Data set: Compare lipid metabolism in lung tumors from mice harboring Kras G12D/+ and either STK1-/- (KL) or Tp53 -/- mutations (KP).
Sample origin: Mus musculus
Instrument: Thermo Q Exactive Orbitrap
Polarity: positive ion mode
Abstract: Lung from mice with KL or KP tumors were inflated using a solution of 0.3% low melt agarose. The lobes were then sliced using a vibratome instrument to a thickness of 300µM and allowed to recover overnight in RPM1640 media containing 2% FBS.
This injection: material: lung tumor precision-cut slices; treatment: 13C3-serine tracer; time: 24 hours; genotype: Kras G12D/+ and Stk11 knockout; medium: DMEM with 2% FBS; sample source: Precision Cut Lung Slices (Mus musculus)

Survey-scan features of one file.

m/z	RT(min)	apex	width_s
1668.195	12.34	7.1e6	3
834.601	12.35	5.3e8	5
803.632	12.35	3.1e7	5
792.554	12.36	2.1e8	5
630.509	12.36	7.9e6	5
1644.194	12.38	1.3e7	4
1544.163	12.38	1.5e7	5
1620.195	12.39	3.3e7	5
832.583	12.39	8.3e6	6
810.601	12.40	1.1e9	6
1596.194	12.41	3.6e7	6
1578.146	12.41	1.6e7	5
1536.098	12.42	9.0e6	5
768.554	12.43	3.6e8	6
1528.170	12.43	2.4e7	5
1554.144	12.43	1.3e7	5
721.582	12.43	7.6e6	3
786.601	12.44	8.6e8	7
1486.121	12.44	7.8e6	5
718.575	12.45	6.3e8	7
809.653	12.45	6.9e7	9
1504.169	12.45	3.5e7	5
1572.193	12.45	2.1e7	6
1436.143	12.45	1.7e7	5
1452.137	12.45	8.8e6	7
771.609	12.45	8.0e6	12
744.554	12.45	9.4e7	7
738.543	12.45	8.0e6	6
676.528	12.47	1.8e7	6
582.509	12.47	1.5e7	6
1506.180	12.48	2.1e7	7
547.472	12.48	1.3e7	6
1438.156	12.49	1.6e7	6
1531.188	12.49	7.6e6	8
720.590	12.51	6.0e8	6
656.525	12.51	7.5e6	6
794.570	12.52	5.8e7	5
1440.171	12.52	1.3e7	5
1454.150	12.52	7.6e6	8
836.616	12.53	1.4e8	6
779.632	12.53	6.7e7	6
774.601	12.53	4.6e7	7
730.540	12.53	1.6e7	5
737.585	12.53	1.3e7	5
742.573	12.53	8.8e6	6
820.621	12.55	1.0e7	7
744.590	12.57	8.6e7	6
632.525	12.57	1.2e7	6
702.543	12.58	1.4e8	6
829.648	12.58	2.2e7	6
794.605	12.59	7.3e7	5
550.629	12.59	1.7e7	10
797.652	12.59	7.1e6	6
706.540	12.60	4.3e7	5
608.525	12.60	2.2e7	6
573.488	12.62	9.9e6	6
746.606	12.63	2.6e8	6
704.560	12.63	2.3e7	5
680.480	12.63	1.7e7	5
862.632	12.63	9.4e6	19
663.454	12.64	2.0e8	5
812.616	12.64	1.9e8	6
770.570	12.64	3.2e7	6
818.605	12.64	2.3e7	6
759.637	12.65	5.5e7	6
776.559	12.66	1.3e8	6
796.621	12.66	9.7e7	6
754.574	12.66	4.0e7	5
682.540	12.68	6.6e7	6
665.514	12.68	7.1e6	5
824.616	12.69	1.0e7	7
762.601	12.72	7.3e8	6
1524.195	12.72	1.8e7	5
752.559	12.72	2.1e8	6
778.575	12.72	4.7e7	12
820.621	12.72	2.8e7	8
794.709	12.72	2.3e7	6
784.583	12.72	1.6e7	8
1514.152	12.72	7.9e6	5
800.616	12.73	9.0e6	8
658.541	12.75	5.3e7	6
770.605	12.75	1.1e7	9
558.509	12.76	4.1e7	5
728.559	12.76	2.5e7	9
641.514	12.76	9.9e6	5
523.472	12.77	1.1e8	5
822.637	12.79	2.0e7	7
757.708	12.79	1.4e7	7
785.653	12.79	1.1e8	7
694.650	12.79	1.5e7	23
697.365	12.80	5.2e7	5
634.541	12.80	5.2e7	5
755.579	12.80	1.7e7	6
617.514	12.80	1.0e7	5
772.622	12.81	1.9e7	11
708.556	12.82	8.2e6	9
788.616	12.83	5.7e8	7
746.570	12.83	1.1e8	6
1576.226	12.84	1.5e7	5
796.585	12.86	6.1e7	6
1599.278	12.86	1.2e7	5
838.632	12.87	9.8e7	12
811.669	12.88	1.0e9	7
1622.331	12.88	8.0e6	5
833.650	12.89	2.1e7	8
567.498	12.89	7.7e6	6
761.653	12.92	9.7e6	6
549.488	12.93	1.4e8	6
584.525	12.93	9.5e7	6
589.480	12.93	8.2e6	6
972.735	12.94	9.3e6	5
831.695	12.96	9.0e6	7
641.514	12.98	3.3e7	5
663.496	12.98	2.1e7	6
658.541	12.99	2.5e8	5
616.530	12.99	3.2e7	5
623.503	12.99	1.7e7	5
787.669	12.99	1.4e7	7
773.653	12.99	7.2e6	7
814.632	13.01	6.1e7	8
926.818	13.04	3.6e7	20
799.669	13.04	3.2e7	13
929.828	13.04	2.0e7	19
793.702	13.04	7.3e6	13
758.222	13.05	9.5e6	5
634.541	13.06	2.8e8	6
617.514	13.06	7.1e7	5
599.504	13.06	4.4e7	6
639.496	13.06	3.4e7	5
837.685	13.06	1.6e7	8
746.606	13.09	2.1e7	7
822.601	13.09	7.0e6	7
626.587	13.10	1.7e7	6
667.530	13.10	7.8e6	5
684.556	13.11	7.3e7	5
610.541	13.12	4.2e8	6
644.598	13.12	2.2e7	6
864.648	13.12	1.5e7	14
747.609	13.12	9.7e6	7
689.512	13.12	8.4e6	5
575.504	13.13	2.8e8	5
615.496	13.13	5.6e7	5
593.514	13.13	2.0e7	5
800.673	13.13	1.6e7	12
822.637	13.13	1.2e7	10
815.691	13.18	5.2e7	6
565.567	13.18	2.2e7	6
748.622	13.18	1.8e7	7
840.648	13.18	1.5e7	12
780.591	13.19	4.9e7	7
730.575	13.19	2.3e7	6
665.512	13.19	1.4e7	6
882.791	13.19	9.8e6	19
660.556	13.20	1.2e8	6
643.530	13.21	2.6e7	6
781.594	13.21	2.5e7	7
825.656	13.21	2.3e7	8
625.519	13.21	1.2e7	6
618.546	13.21	7.4e6	6
824.653	13.24	4.3e7	8
603.572	13.24	1.0e7	5
710.572	13.24	8.5e6	13
568.535	13.25	1.2e7	5
784.667	13.25	9.6e6	6
636.556	13.26	1.3e8	6
616.530	13.26	7.2e6	5
601.519	13.27	5.7e7	5
641.512	13.27	1.4e7	5
619.530	13.27	1.2e7	6
804.591	13.27	1.1e7	5
890.663	13.27	8.7e6	6
774.637	13.28	1.1e7	6
782.606	13.28	8.5e6	8
686.572	13.29	1.6e7	8
809.651	13.29	1.2e7	4
787.669	13.31	3.1e8	5
810.683	13.31	1.5e7	5
771.638	13.32	7.2e6	7
1626.362	13.36	2.4e7	5
822.740	13.37	2.3e7	8
813.685	13.38	1.4e9	8
835.666	13.38	4.0e7	15
790.633	13.40	7.8e6	8
627.641	13.42	1.4e7	5
609.631	13.42	1.2e7	5
866.663	13.43	2.0e7	12
586.541	13.47	2.3e8	6
591.496	13.47	3.0e7	6
903.812	13.47	2.2e7	18
569.514	13.47	1.9e7	5
901.805	13.47	8.8e6	18
551.504	13.47	4.8e8	6
725.397	13.52	4.5e7	5
816.648	13.52	1.4e7	9
900.802	13.52	1.4e7	17
853.796	13.53	1.4e8	20
850.786	13.54	1.0e8	20
620.598	13.54	1.4e7	6
602.587	13.54	1.3e7	6
974.751	13.54	1.1e7	6
839.700	13.59	4.3e7	7
642.546	13.60	1.3e8	5
625.519	13.60	3.4e7	5
647.501	13.60	1.3e7	5
832.241	13.61	9.9e6	5
618.515	13.61	8.6e6	6
612.556	13.62	1.8e8	6
595.530	13.63	1.2e7	6
577.519	13.64	2.2e8	6
646.613	13.64	1.4e8	6
628.603	13.64	1.1e8	6
789.685	13.64	3.8e7	7
662.572	13.64	3.2e7	6
617.512	13.64	2.2e7	6
668.595	13.64	2.0e7	5
842.664	13.68	1.0e7	10
815.700	13.70	1.6e8	7
686.572	13.70	5.9e7	6
801.685	13.70	4.9e7	7
837.682	13.70	9.6e6	7
618.546	13.71	1.1e8	6
601.519	13.71	5.9e7	6
623.501	13.71	9.3e6	7
644.562	13.74	4.8e8	5
627.535	13.74	1.5e8	6
609.524	13.74	1.5e7	6
743.687	13.74	9.0e6	12
665.490	13.74	8.5e6	6
649.516	13.75	6.7e7	6
655.603	13.75	1.4e7	6
866.664	13.75	6.9e6	8
827.700	13.77	1.0e7	15
925.805	13.81	2.4e7	24
594.546	13.81	1.3e7	5
645.546	13.82	2.3e7	5
662.572	13.83	1.1e8	6
927.813	13.83	6.1e7	24
924.802	13.83	3.5e7	23
667.527	13.83	1.8e7	5
892.680	13.83	1.2e7	7
950.817	13.83	8.1e6	29
585.524	13.85	6.8e6	6
620.562	13.86	7.8e7	6
625.517	13.86	1.7e7	6
603.535	13.88	8.5e7	9
868.679	13.88	1.2e7	9
670.577	13.88	7.8e6	7
638.572	13.88	7.4e7	12
643.528	13.88	1.1e7	9
652.551	13.91	8.9e6	6
882.831	13.92	9.6e6	21
596.562	13.94	2.3e7	6
579.535	13.94	1.2e7	6
561.524	13.94	1.0e7	6
648.629	13.95	3.1e7	5
881.827	13.95	1.7e7	21
878.818	13.95	1.2e7	20
688.587	13.97	2.2e7	6
593.598	13.97	1.6e7	6
812.698	14.00	3.4e7	6
794.687	14.00	9.9e6	6
834.680	14.00	8.7e6	5
646.577	14.01	1.9e8	5
629.551	14.01	8.5e7	5
651.532	14.01	3.7e7	5
611.540	14.01	9.7e6	5
631.603	14.03	1.3e7	6
681.619	14.04	7.5e6	6
837.681	14.09	4.5e7	9
815.701	14.09	9.4e8	8
1630.393	14.09	1.2e7	6
622.613	14.16	3.3e7	5
604.603	14.16	3.1e7	6
760.586	14.16	1.1e7	2
841.714	14.17	2.4e7	15
537.524	14.20	1.2e7	6
555.535	14.20	1.1e7	5
664.587	14.20	7.9e6	6
655.673	14.21	2.0e7	6
637.662	14.21	1.6e7	6
648.629	14.24	1.7e8	6
630.618	14.24	1.4e8	6
670.611	14.24	1.8e7	6
843.718	14.29	2.4e7	12
840.708	14.29	1.1e7	13
579.535	14.32	6.2e7	6
614.572	14.32	3.5e7	6
619.527	14.32	7.8e6	6
628.551	14.36	7.2e6	7
753.428	14.36	3.5e7	6
577.517	14.36	9.3e6	6
537.524	14.37	4.2e7	6
555.535	14.37	3.0e7	6
572.561	14.37	2.3e7	6
769.702	14.37	1.6e7	19
646.577	14.40	1.6e7	7
766.692	14.40	1.3e7	18
844.679	14.40	7.8e6	16
631.567	14.41	9.3e6	6
670.577	14.46	1.0e7	6
674.645	14.47	8.2e6	6
626.636	14.48	2.7e7	6
624.629	14.48	1.9e7	6
625.633	14.48	1.6e7	5
817.715	14.50	6.2e7	9
640.588	14.50	3.0e7	7
918.695	14.50	1.1e7	9
690.603	14.50	1.1e7	7
632.634	14.50	7.8e6	8
605.550	14.51	3.0e7	7
852.648	14.53	9.4e6	7
598.577	14.55	1.5e7	6
654.566	14.55	1.0e7	7
581.550	14.57	1.1e7	6
993.765	14.57	7.6e6	12
648.593	14.57	2.9e7	6
631.566	14.57	1.3e7	6
563.540	14.57	1.1e7	6
919.749	14.57	6.9e6	28
650.645	14.58	4.5e7	6
652.651	14.58	3.5e7	6
651.648	14.58	3.1e7	6
926.817	14.58	2.4e7	39
856.776	14.58	2.0e7	21
728.582	14.58	1.2e7	6
829.716	14.58	1.1e7	8
845.734	14.58	1.1e7	26
931.834	14.58	8.2e6	31
929.827	14.61	2.7e7	34
646.577	14.62	1.2e7	6
636.629	14.62	9.9e6	6
618.618	14.62	9.4e6	6
928.824	14.62	7.1e6	35
672.592	14.63	2.4e7	6
894.695	14.63	2.0e7	9
870.696	14.71	1.1e7	9
820.721	14.72	1.6e7	13
954.830	14.72	1.2e7	30
940.739	14.72	8.1e6	10
916.739	14.72	7.8e6	32
943.749	14.72	7.7e6	10
816.707	14.77	3.0e7	13
953.828	14.77	1.9e7	33
903.811	14.77	1.0e8	26
951.820	14.77	1.5e7	31
908.767	14.77	7.1e6	23
950.817	14.81	2.2e7	32
680.582	14.85	2.4e7	6
895.749	14.86	1.5e7	19
900.802	14.90	1.2e8	22
866.724	14.90	1.8e7	20
905.757	14.90	8.6e6	21
869.734	14.96	2.2e7	19
803.744	14.98	9.2e6	10
795.718	14.99	8.2e7	12
792.708	14.99	4.5e7	13
799.731	14.99	8.0e6	11
969.765	15.04	1.2e7	16
706.598	15.05	8.0e6	7
650.645	15.11	2.2e8	7
632.634	15.11	2.0e8	7
672.626	15.11	1.9e7	7
556.530	15.17	1.0e7	7
917.742	15.25	1.4e7	11
921.755	15.25	6.8e6	11
916.739	15.27	2.2e7	12
876.802	15.28	1.1e8	21
881.818	15.28	3.3e7	20
919.749	15.28	3.2e7	11
878.809	15.28	2.9e7	20
882.791	15.28	2.4e7	39
884.767	15.28	9.0e6	20
885.801	15.29	8.5e6	19
866.724	15.32	7.8e6	14
869.735	15.33	1.4e7	12
879.812	15.34	1.6e8	21
877.805	15.34	7.0e7	21
945.765	15.34	2.9e7	12
942.755	15.34	1.9e7	13
883.794	15.34	1.5e7	40
642.603	15.34	6.9e6	7
607.566	15.35	1.3e7	6
943.758	15.38	1.3e7	12
785.739	15.39	3.8e7	10
634.650	15.39	9.5e6	8
781.460	15.39	2.0e7	6
656.582	15.40	1.1e7	6
842.724	15.43	3.2e7	21
845.734	15.43	3.0e7	23
966.755	15.43	1.3e7	15
872.712	15.43	1.2e7	11
846.737	15.46	1.7e7	22
654.667	15.52	1.1e8	7
652.661	15.52	6.8e7	7
653.664	15.52	6.2e7	7
892.739	15.59	5.6e7	29
682.598	15.63	1.4e7	7
922.768	15.65	1.3e7	13
821.734	15.68	7.3e7	23
921.765	15.68	2.4e7	13
